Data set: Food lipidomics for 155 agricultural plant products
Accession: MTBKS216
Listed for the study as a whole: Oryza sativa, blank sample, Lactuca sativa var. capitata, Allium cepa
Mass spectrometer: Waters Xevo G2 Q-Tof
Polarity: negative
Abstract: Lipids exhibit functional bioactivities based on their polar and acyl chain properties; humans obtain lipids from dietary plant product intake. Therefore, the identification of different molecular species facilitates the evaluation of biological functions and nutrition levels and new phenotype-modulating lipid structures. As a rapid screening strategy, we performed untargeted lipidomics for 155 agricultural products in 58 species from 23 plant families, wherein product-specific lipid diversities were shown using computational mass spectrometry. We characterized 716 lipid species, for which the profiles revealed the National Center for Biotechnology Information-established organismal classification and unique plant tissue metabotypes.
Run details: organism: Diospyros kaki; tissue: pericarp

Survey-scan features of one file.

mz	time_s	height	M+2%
100.936	857	1.7e2	-
256.953	857	1.5e2	-
180.840	857	4.8e2	-
130.042	857	2.2e2	-
182.839	857	2.0e2	-
125.873	857	1.6e2	-
261.892	857	1.1e2	-
121.038	857	1.1e2	-
210.947	858	3.7e2	-
276.739	858	3.6e2	-
162.842	858	1.5e2	-
278.738	858	2.2e2	-
146.941	858	1.5e2	-
122.896	858	1.4e2	-
243.902	858	1.4e2	-
121.043	858	1.4e2	-
134.862	859	3.3e2	-
123.056	859	1.5e2	-
137.008	859	1.1e2	-
125.037	859	1.1e2	-
341.050	860	3.9e2	-
146.969	860	1.5e2	-
195.810	860	3.8e2	-
178.980	860	1.2e2	-
197.808	860	3.2e2	-
144.883	860	3.1e2	-
318.720	860	2.1e2	-
141.871	860	2.1e2	-
106.042	860	1.4e2	-
206.971	860	2.9e2	-
189.863	860	1.6e2	-
148.055	860	1.5e2	-
195.815	861	3.6e2	-
134.033	861	1.4e2	-
263.889	862	2.6e2	-
189.860	862	2.4e2	-
119.023	862	2.6e2	-
109.040	862	4.6e2	-
121.037	862	2.5e2	-
136.863	862	1.6e2	-
